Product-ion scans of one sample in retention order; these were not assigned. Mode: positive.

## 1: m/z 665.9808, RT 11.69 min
87.0491:471  117.0951:1000
133.0912:448  157.1272:488
175.1368:480  186.1293:491
226.9531:949  374.2259:420
381.2418:439  389.2505:441
409.7764:523  417.7671:484
438.2864:569  439.2806:597
446.2901:621  447.2936:458
461.2883:422  475.3064:506
496.3291:454  504.3303:420
505.3340:589  525.3518:465
533.3470:627  554.3788:659
577.3741:411  621.4215:578
663.4395:702  663.6906:474

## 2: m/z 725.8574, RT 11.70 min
117.0958:366  157.1080:292
175.1370:281  233.1788:255
351.2270:288  380.2482:487
389.2551:515  409.2681:568
409.7726:248  438.2892:704
438.7914:251  447.2939:604
467.3102:611  467.8119:424
496.3299:522  496.8340:341
505.3342:442  525.3566:499
554.3721:289  563.3768:312
583.3973:263  621.4195:415
679.4609:588  680.4617:312
706.1520:1000  706.4841:880
706.8170:370  707.1571:285

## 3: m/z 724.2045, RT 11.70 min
117.0950:732  175.1379:998
186.1278:603  380.2469:369
389.2552:755  409.2706:916
409.7715:372  438.2908:834
438.7917:389  447.2942:1000
467.3122:823  467.8093:431
496.3299:512  496.8371:489
505.3355:839  525.3522:518
525.8578:325  554.3718:428
563.3762:901  621.4179:754
679.4563:560  706.1539:833
706.4855:657  706.8165:396
720.8282:879  721.1626:911
721.4937:882  721.8346:354

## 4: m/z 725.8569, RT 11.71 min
87.0499:456  117.0950:667
175.1364:464  186.1283:402
351.2240:360  380.2453:686
389.2506:625  409.2696:819
409.7701:445  438.2874:829
438.7901:397  447.2920:791
467.3072:1000  467.8114:423
496.3317:879  496.8333:466
505.3336:628  525.3526:610
525.8544:415  554.3709:484
554.8738:424  563.3768:555
621.4179:661  679.4565:724
706.1492:773  706.4866:881
706.8203:437  707.1536:379

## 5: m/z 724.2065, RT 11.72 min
117.0954:611  175.1364:604
186.1277:399  233.1770:395
313.2008:347  380.2462:501
389.2516:743  409.2686:506
409.7694:532  438.2885:1000
438.7906:377  447.2935:835
467.3084:743  467.8141:338
496.3311:798  496.8333:437
505.3342:762  525.3507:563
525.8510:333  554.3671:355
563.3756:647  583.3920:311
621.4134:569  679.4621:737
706.1486:418  720.8195:348
721.1597:590  721.4904:481

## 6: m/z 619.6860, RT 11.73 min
117.0946:431  351.2249:528
380.2445:492  389.2537:464
403.2530:345  409.2675:536
410.2632:403  438.2864:1000
447.2956:793  461.2926:334
467.3124:688  490.3213:550
496.3315:600  496.8321:309
505.3288:304  519.3306:403
525.3531:754  525.8509:307
554.3664:600  573.3639:304
577.3716:572  609.3810:323
612.4086:376  617.4023:671
617.9063:682

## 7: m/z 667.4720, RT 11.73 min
117.0942:413  226.9537:255
380.2470:388  388.2484:225
395.2510:240  417.2618:407
438.2891:233  438.7906:224
446.2828:229  447.2885:266
467.3116:258  475.3054:225
490.3156:219  496.3291:314
497.3233:250  504.3257:250
525.3480:420  533.3442:263
554.3685:257  555.3638:299
562.3633:240  591.3943:228
613.4092:234  621.4135:216
665.9523:1000

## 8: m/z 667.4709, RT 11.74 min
87.0489:435  117.0952:366
133.0911:254  175.1353:262
226.9543:367  389.2517:315
409.2681:391  417.2652:349
417.7654:252  424.2746:263
438.2872:371  446.2885:331
447.2920:388  461.2944:303
468.2986:338  496.3216:279
504.3282:300  511.3318:364
533.3503:304  547.3618:244
554.3682:326  554.8782:261
555.3699:298  583.8871:284
584.3926:275  612.9163:286
621.4198:268  665.9587:1000

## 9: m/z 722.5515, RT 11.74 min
117.0954:619  157.1257:273
175.1366:476  186.1275:381
233.1780:298  313.2025:343
351.2269:327  371.2410:410
380.2467:488  389.2511:570
409.2684:814  409.7697:291
438.2904:966  438.7908:556
447.2934:808  467.3100:1000
467.8107:494  496.3293:836
496.8336:394  505.3316:628
525.3498:658  525.8535:278
554.3746:473  563.3731:635
583.3876:316  621.4163:632
679.4565:894  720.8238:277

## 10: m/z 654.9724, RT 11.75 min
99.0857:772  117.0964:1000
175.1362:658  410.2605:649
417.2664:497  424.2710:591
439.2794:523  447.2876:579
453.2879:690  454.2836:488
460.3046:515  467.3073:503
475.3105:509  497.3204:728
504.3208:521  526.3408:512
533.3423:482  548.3570:588
554.3733:500  591.3962:646
598.3946:529  651.4291:669
651.6986:506  651.9420:556
652.4290:822  652.6928:529
652.9402:699  653.1844:611

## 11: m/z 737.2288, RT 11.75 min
117.0947:912  157.1257:615
175.1366:828  233.1782:503
375.2361:583  380.2473:578
389.2538:468  402.2585:479
409.2689:813  431.2802:888
433.2773:888  438.2878:861
447.2949:874  460.3016:840
467.3115:1000  489.3210:891
491.3178:612  496.3320:722
505.3335:518  518.3455:745
525.3495:508  525.8533:634
547.3627:541  563.3777:575
621.4158:866  665.4381:512
679.4559:558  723.4809:767

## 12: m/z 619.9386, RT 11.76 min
80.9518:379  117.0950:590
151.0855:422  331.2172:353
374.2288:406  389.2510:590
402.2522:479  409.2636:855
410.2692:353  438.2844:609
447.2964:805  460.2957:364
467.3119:755  467.8034:410
490.8210:337  496.3346:567
496.8286:410  505.3360:387
516.3450:364  519.3319:433
525.3517:1000  554.3688:598
554.8580:410  617.4335:349
617.9026:816  618.4050:379

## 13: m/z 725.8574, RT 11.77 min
117.0955:526  175.1364:453
186.1262:286  233.1777:289
351.2281:431  371.2432:316
380.2473:546  380.7479:329
389.2513:636  409.2689:953
409.7713:301  438.2889:852
438.7918:432  447.2926:785
467.3110:1000  467.8119:466
496.3307:811  496.8329:526
505.3347:690  525.3519:595
525.8555:309  554.3734:420
554.8738:358  563.3747:577
583.3925:299  621.4177:580
679.4592:653  680.4616:284

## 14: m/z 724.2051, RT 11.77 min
99.0849:331  117.0954:610
157.1269:386  175.1360:665
186.1279:365  233.1772:335
313.2005:394  380.2483:430
389.2524:743  409.2679:727
409.7726:308  438.2888:1000
438.7911:447  447.2930:915
448.2988:282  467.3105:765
467.8109:446  496.3319:762
496.8317:375  505.3348:759
525.3535:598  525.8521:329
554.3744:480  554.8735:282
563.3773:686  621.4163:630
679.4586:826  680.4622:337

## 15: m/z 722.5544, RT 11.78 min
99.0858:242  117.0956:538
157.1250:255  175.1361:394
186.1281:339  351.2271:367
371.2438:248  380.2472:437
389.2515:511  409.2680:877
409.7717:316  438.2904:1000
438.7915:451  447.2940:718
467.3089:908  467.8134:431
496.3304:715  496.8302:434
505.3346:666  525.3532:613
525.8524:340  554.3735:518
554.8745:249  563.3766:578
583.3933:297  621.4183:708
679.4589:723  680.4618:338

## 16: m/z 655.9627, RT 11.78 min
117.0947:888  175.1356:691
366.2352:517  395.2573:859
409.2657:720  419.2682:536
424.2684:645  446.2897:663
453.2974:713  467.3125:757
475.3110:610  477.3077:558
482.3124:638  489.3177:548
497.3253:806  504.8315:545
511.3316:744  511.8494:1000
526.3474:810  533.3534:551
540.3569:866  547.3662:804
555.8629:608  584.3880:922
609.3825:620  652.4291:551
652.6808:548  652.9440:548

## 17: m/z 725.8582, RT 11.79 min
117.0954:528  175.1376:379
186.1282:410  313.2010:346
351.2272:362  371.2428:361
380.2478:591  380.7487:245
389.2537:549  409.2693:900
409.7693:373  438.2894:904
438.7893:421  447.2936:724
467.3104:1000  467.8137:480
496.3321:845  496.8343:426
505.3340:719  525.3528:573
525.8542:399  554.3745:479
554.8756:252  563.3782:613
583.3948:304  621.4185:555
679.4592:736  680.4633:304

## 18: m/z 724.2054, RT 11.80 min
117.0957:566  157.1082:298
175.1369:537  186.1275:393
233.1777:344  351.2279:316
371.2412:293  380.2478:670
389.2536:645  409.2679:886
409.7686:332  438.2897:1000
438.7907:453  447.2948:830
467.3108:965  467.8120:506
496.3308:840  496.8344:530
505.3344:896  525.3508:602
525.8558:444  554.3724:490
563.3779:641  583.3964:328
621.4197:690  622.4244:290
679.4590:863  680.4619:336

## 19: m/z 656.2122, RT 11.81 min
99.0857:384  226.9529:416
361.2219:367  395.2542:469
402.2571:355  409.2733:518
409.7706:397  419.2652:408
424.2744:539  432.2812:384
439.2961:359  446.2874:353
463.2894:444  467.3116:458
468.3014:480  482.3102:367
482.8197:435  496.3308:429
497.3235:414  505.3258:505
511.3338:609  540.3539:1000
548.3660:369  563.3771:471
569.3831:543  584.3809:393
635.4222:408  651.4308:435

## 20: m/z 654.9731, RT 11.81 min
87.0493:577  99.0843:601
133.0885:688  389.2522:651
395.2549:775  395.7440:567
417.7675:802  424.2750:792
439.2806:1000  447.2910:587
453.2974:738  460.3036:645
461.2927:591  467.3079:591
467.8105:581  482.3147:567
496.3292:621  505.3248:618
511.3423:775  511.8330:557
525.3530:769  526.3418:647
540.3591:802  576.3893:678
583.3824:658  651.6951:604
652.1935:647  652.4319:581

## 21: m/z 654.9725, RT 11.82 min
89.0642:432  117.0956:504
175.1358:423  395.2603:436
405.2438:335  409.2617:425
431.2817:423  438.2974:562
446.2858:348  447.2947:617
453.2925:443  467.3119:1000
467.8146:509  482.3228:656
489.3283:364  504.3217:388
511.3396:691  525.3522:414
540.3673:474  540.8608:469
554.3763:531  555.3542:396
563.3689:705  569.3779:381
609.3779:335  621.4067:421
639.4001:370  651.4219:436

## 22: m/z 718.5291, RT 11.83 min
108.0896:290  115.0791:294
117.0953:1000  157.1076:308
157.1252:453  175.1368:908
186.1277:418  233.1775:497
313.2004:325  351.2283:354
380.2489:492  389.2508:687
409.2696:850  438.2917:854
447.2937:981  467.3126:773
467.8104:359  496.3315:851
505.3368:899  525.3541:605
554.3776:514  563.3755:804
564.3810:298  621.4181:787
679.4623:859  714.9781:815
715.2297:424  715.4831:408

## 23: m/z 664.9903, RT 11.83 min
87.0508:313  99.0841:273
117.0957:347  158.9669:260
226.9528:466  233.1787:284
351.2274:322  380.2509:324
389.2476:386  393.2094:248
424.2790:303  438.2931:758
438.7917:418  447.2910:325
467.3123:592  489.3272:351
496.3302:1000  496.8415:290
505.3376:337  525.3527:550
554.3712:419  563.3726:316
583.3945:540  605.4079:280
612.4186:252  612.9112:281
645.4386:299  663.4320:332

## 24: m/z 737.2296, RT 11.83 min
117.0961:758  175.1369:522
373.2451:399  375.2374:439
380.2480:616  389.2546:427
402.2645:426  409.2708:519
431.2827:608  438.2885:575
447.2945:637  460.3032:1000
467.3130:698  489.3259:667
489.8242:369  491.3256:390
496.3330:452  505.3340:445
518.3439:708  525.3533:528
547.3621:548  554.3718:434
563.3755:507  621.4208:514
665.4445:503  679.4620:676
723.4860:536  735.5003:395

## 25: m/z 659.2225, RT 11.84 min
380.2477:28  409.2725:30
419.2622:20  447.2937:36
467.3138:23  467.8092:22
511.3396:21  525.3505:30
554.3704:22  583.8987:29
645.1761:31  655.9392:431
656.1906:1000  656.4422:706
656.6923:468  656.7623:25
656.9434:190  657.1915:71
657.4310:32

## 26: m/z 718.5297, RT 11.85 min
99.0856:357  115.0797:243
117.0959:783  157.1068:237
157.1262:349  175.1361:623
186.1281:390  233.1778:376
313.2014:306  331.2087:249
380.2471:449  389.2525:799
409.2701:688  438.2899:627
438.7903:365  447.2946:1000
467.3103:548  496.3320:688
496.8298:284  505.3345:843
525.3528:519  554.3743:371
563.3789:551  621.4169:696
679.4605:521  714.9783:367
715.2326:305  715.4742:240

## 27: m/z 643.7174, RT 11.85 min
99.0858:399  117.0970:353
158.9684:336  357.2247:272
388.2401:385  395.2482:399
410.2589:358  424.2737:422
431.2776:304  439.2776:277
447.3014:353  453.2959:321
468.3040:493  474.3060:284
475.3050:387  482.3133:733
489.3250:262  489.8229:297
497.8245:319  505.3357:417
511.3306:365  533.3500:448
555.3644:355  591.3977:385
640.4111:1000  640.9153:902
641.4244:882  641.6811:373

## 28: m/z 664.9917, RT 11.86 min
117.0955:372  133.0927:282
158.9678:243  175.1344:362
226.9561:384  371.2427:234
380.2492:315  409.2704:296
438.2870:248  438.7937:361
447.2941:354  467.3099:429
496.3340:1000  496.8352:320
505.3353:497  525.3509:681
525.8569:394  554.3738:642
554.8777:290  567.3297:234
576.3889:282  583.8896:234
612.4093:312  621.4167:333
641.4305:238  645.1877:323
662.1242:241  663.4341:261

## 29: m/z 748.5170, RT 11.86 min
714.4615:23  725.4994:862
725.6674:24  725.8319:1000
726.1678:614  726.5034:295
726.8383:161  727.1694:38
729.0042:21  744.8375:105
745.1774:102  745.5117:68
745.8325:81  746.1863:27
746.5027:30

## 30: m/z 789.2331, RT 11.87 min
99.0844:656  115.0802:581
117.0941:964  157.1254:751
175.1347:539  380.2512:586
409.2643:944  417.2587:533
438.2885:941  446.2894:980
447.2973:707  463.2823:478
475.3068:598  504.3264:955
505.3375:531  525.3583:720
533.3459:480  533.8496:491
562.3666:528  563.3722:509
621.4238:500  679.4579:550
725.4991:581  737.5048:648
740.1750:1000  740.5060:866
740.8394:807  753.5005:497

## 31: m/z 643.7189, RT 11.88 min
389.2653:426  403.2443:344
410.2620:443  431.2809:436
438.2865:384  446.2860:389
449.2785:352  453.3044:441
454.2885:441  468.2969:319
475.3121:408  489.3194:324
496.3380:557  496.8367:324
497.3170:332  504.3291:433
505.3387:369  511.3389:542
518.3478:394  518.8426:381
533.3549:359  555.3629:436
584.3843:354  623.4057:359
640.4120:710  640.9108:1000
641.4302:886  641.9312:574

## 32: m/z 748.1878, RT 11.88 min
226.9486:22  703.9710:26
706.7276:21  725.4990:822
725.8350:1000  726.1696:765
726.5020:344  726.8409:130
727.1716:36  727.5156:21
728.9852:30  744.5007:169
744.8344:154  745.1750:127
745.5036:97  745.8546:23
746.1768:38

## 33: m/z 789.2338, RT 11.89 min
99.0856:669  117.0942:589
175.1378:648  233.1760:467
380.2451:547  389.2534:517
409.2684:573  417.2647:472
438.2937:584  446.7886:507
447.2939:451  463.2839:419
475.3101:627  496.3305:1000
504.3319:728  525.3546:440
533.3479:499  562.3649:563
563.3750:435  591.3948:533
620.4146:488  621.4131:445
725.4977:595  725.8419:699
726.1677:725  737.5044:488
740.1741:547  740.5128:720

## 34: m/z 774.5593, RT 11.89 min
99.0849:237  117.0958:297
175.1383:267  233.1791:242
395.2514:232  409.2718:326
419.2650:301  424.2758:273
438.2888:538  447.2946:258
453.2946:361  453.7955:228
467.3160:438  467.8114:256
477.3030:230  482.3187:434
496.3314:275  505.3361:259
511.3395:276  540.3602:341
563.3777:278  679.4587:246
709.4655:226  725.4993:862
725.8349:1000  726.1648:584
726.5027:339  737.5021:268

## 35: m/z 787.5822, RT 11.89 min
99.0849:394  115.0776:417
117.0957:1000  157.1275:424
175.1362:705  186.1243:437
233.1761:394  313.1993:480
388.2448:464  417.2638:480
446.2939:500  463.2894:404
467.3098:470  475.3088:934
475.8128:434  496.3270:454
504.3301:993  521.3336:480
533.3551:556  562.8665:447
621.4217:920  679.4637:450
725.5006:391  725.8377:675
737.5063:593  740.5106:705
784.5529:437  785.5137:616

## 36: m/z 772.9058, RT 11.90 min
99.0849:457  115.0800:250
117.0943:388  157.1262:298
175.1365:438  186.1268:250
395.2539:241  409.2704:344
419.2612:330  438.2892:425
453.2970:415  467.3079:407
477.3043:253  482.3159:428
496.3355:245  505.3340:290
511.3348:247  540.3603:343
563.3730:311  569.3805:375
593.3875:269  679.4573:246
709.4797:296  725.4969:824
725.8322:1000  726.1707:649
726.5022:393  737.5030:299

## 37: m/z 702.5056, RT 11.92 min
89.0643:283  99.0849:451
117.0968:526  133.0916:411
175.1369:535  186.1261:390
226.9557:1000  349.1786:336
431.2746:393  453.2926:402
467.3106:664  468.3007:442
476.3075:365  489.3181:425
496.3312:498  505.3310:402
525.3475:278  540.3498:385
554.3784:294  563.3795:458
591.3803:299  665.4366:287
666.9452:355  667.4363:369
681.9575:344  698.9539:703
699.4481:512  699.7115:385

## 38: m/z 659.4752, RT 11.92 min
117.0939:26  175.1381:29
216.9240:25  380.2469:27
409.2722:33  447.2978:47
453.2952:49  467.3123:40
496.3279:37  505.3364:27
511.3412:32  525.3528:38
525.8514:36  540.3581:27
554.3687:36  583.3942:25
644.9312:60  645.1833:61
645.4282:33  645.6829:27
655.9387:563  656.1904:1000
656.3230:40  656.4414:944
656.6915:590  656.9379:185
657.1954:83  657.4370:38

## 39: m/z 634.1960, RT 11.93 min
81.0353:157  90.9817:186
157.1268:216  158.9700:267
175.1346:210  226.9540:1000
342.2189:164  375.2355:169
409.2651:215  424.2714:221
432.2757:173  438.2899:189
475.3137:192  477.3102:156
482.3141:161  496.3349:272
496.8315:162  505.3346:294
518.3381:207  525.3527:302
533.3464:181  540.3582:165
554.3658:181  562.3779:327
577.3804:188  577.8755:156
621.4201:192  631.3975:534

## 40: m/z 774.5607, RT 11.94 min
87.0504:388  117.0952:595
175.1370:529  366.2319:596
380.2473:481  395.2541:471
409.2708:502  419.2628:434
424.2753:704  424.7760:561
438.2931:584  453.2963:793
467.3102:480  477.3032:401
482.3205:566  496.3315:439
505.3370:472  511.3315:658
569.3745:722  598.4031:402
621.4180:569  679.4565:505
725.5042:1000  725.8321:923
726.1660:696  726.5099:402
737.5045:601  767.5129:495

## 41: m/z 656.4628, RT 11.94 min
117.0940:403  158.9722:261
175.1368:392  380.2486:523
389.2459:457  409.2700:464
429.2860:295  431.2824:433
438.2913:1000  447.2857:845
467.3096:640  467.8165:322
489.3184:468  496.3288:672
496.8321:482  505.3247:431
525.3569:703  525.8574:540
554.3740:558  555.3677:313
563.3690:637  576.3817:309
612.4177:271  621.4088:430
639.3943:401

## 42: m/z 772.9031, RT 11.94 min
117.0953:646  157.1240:445
175.1366:340  186.1277:358
226.9516:433  233.1787:500
361.2247:449  409.2719:350
419.2616:487  424.2733:470
431.2803:329  447.2951:454
453.2956:382  467.3094:372
477.3054:414  482.3156:386
482.8176:323  511.3366:605
569.3786:412  598.3984:452
621.4188:494  651.4262:416
725.5004:559  725.8385:1000
726.1774:434  726.4993:396
737.5058:638  767.5153:479

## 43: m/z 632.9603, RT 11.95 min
81.0372:295  117.0960:360
133.0897:246  158.9695:618
175.1345:315  226.9551:1000
352.2199:199  389.2526:234
408.2565:250  409.7718:392
438.2871:293  453.2959:218
467.3052:266  468.3043:264
475.3008:268  490.3168:248
504.8315:246  505.3320:201
518.3409:279  521.3411:211
525.3517:441  533.3518:258
540.3571:228  577.3743:218
583.3840:238  606.8998:209
620.4135:230  631.4069:616

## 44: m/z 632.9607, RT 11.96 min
117.0955:409  158.9680:835
175.1340:685  226.9530:675
380.2503:310  432.2666:330
433.2784:441  438.2910:382
438.7836:273  439.2867:293
447.2986:269  460.3024:337
461.2898:451  467.3103:315
468.3031:315  489.3118:313
489.8287:296  496.3416:337
496.8269:308  511.3354:318
518.3438:480  519.8383:273
540.3582:475  547.3533:333
563.3734:355  583.3861:335
612.4091:271  631.3998:1000

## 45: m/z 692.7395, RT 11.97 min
117.0965:860  177.1178:505
226.9599:508  380.2434:508
388.2473:737  424.2718:686
438.2878:563  439.2816:662
446.2856:683  455.2875:607
461.2914:679  467.3107:529
475.3044:505  490.3163:703
497.3256:864  526.3413:659
548.3682:556  554.3694:1000
555.3667:734  569.3811:560
577.3723:580  591.3916:666
621.4166:721  635.4207:628
665.4417:573  678.4500:512
681.4305:611  689.4528:543

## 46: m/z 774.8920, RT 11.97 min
117.0958:671  157.1263:583
175.1372:409  233.1763:450
366.2319:466  389.2540:428
409.2732:537  419.2639:414
424.2772:548  438.2891:647
453.2973:767  460.3087:456
467.3095:436  482.3141:780
496.3283:398  505.3330:479
511.3351:513  535.3453:422
540.3600:733  554.3731:548
569.3804:660  621.4142:415
651.4276:412  709.4739:460
725.4977:1000  725.8357:804
726.1662:710  737.5029:553

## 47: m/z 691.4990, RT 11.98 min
117.0948:994  133.0911:546
157.1240:528  175.1361:692
226.9557:501  381.2369:699
409.2638:433  410.2530:442
417.2628:499  424.2773:436
438.2884:1000  447.2935:481
468.2993:490  475.2994:534
475.8072:430  476.3062:463
482.8135:510  490.3139:633
496.8336:460  504.3240:558
519.8411:510  525.3585:439
526.3458:541  555.3615:645
577.3840:466  584.3793:618
599.3934:439  642.4258:448

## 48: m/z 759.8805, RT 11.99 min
99.0851:487  117.0953:903
175.1364:627  351.2271:571
373.2406:526  380.2440:622
402.2625:586  409.2683:436
431.2817:529  433.2798:447
438.2882:754  447.2926:486
460.3012:1000  460.8052:457
467.3112:739  489.3196:972
496.3260:547  518.3423:509
525.3494:672  547.3704:441
554.3693:552  554.8723:433
563.3755:546  605.4072:571
621.4146:745  665.4427:459
723.4796:600  737.5067:542

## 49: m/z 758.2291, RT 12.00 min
99.0843:434  117.0953:1000
175.1370:890  215.1496:441
233.1762:512  389.2525:524
402.2623:406  409.2677:386
409.7636:428  431.2821:564
433.2762:465  438.2914:636
447.2964:474  460.3033:720
460.8070:465  489.3244:717
496.3315:552  518.3455:390
525.3471:448  547.8708:421
549.3593:482  554.3712:381
665.4378:461  679.4528:589
723.4767:449  737.4977:484
755.1854:425  756.4880:648

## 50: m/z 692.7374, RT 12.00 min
89.0649:556  117.0956:816
133.0891:756  157.1263:676
175.1367:1000  226.9549:600
381.2395:552  389.2472:641
402.2531:537  410.2640:657
417.2641:575  439.2803:467
467.3051:619  468.3063:479
475.2999:502  482.3152:565
505.3293:606  525.3586:489
534.3355:489  548.3568:521
555.3574:476  563.3707:597
569.3790:524  570.3724:498
583.3976:813  621.3961:813
643.4174:492  689.4449:479

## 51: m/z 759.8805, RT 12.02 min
117.0961:528  175.1360:618
186.1294:545  373.2368:498
375.2386:589  380.2480:525
389.2556:559  402.2557:587
409.2659:494  409.7724:477
431.2835:958  431.7839:576
438.2881:835  447.2983:579
460.3020:584  460.8077:561
467.3109:985  489.3226:1000
496.3340:934  518.3412:699
525.3571:526  547.3598:504
563.3800:562  607.4022:487
665.4455:584  679.4516:618
723.4809:539  737.4955:553

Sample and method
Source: Mus musculus
Mass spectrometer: impact
Health: healthy
Material: feces
Treatment: uninfected control
Infection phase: post
Extract: 50% methanol
Time: day 3 post-infection
Latitude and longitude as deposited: 32.84 N, 117.26 W
Method: LC-MS C18 positive ESI, maXis Impact
Keywords: Chagas, fecal, Trypanosoma cruzi
Repository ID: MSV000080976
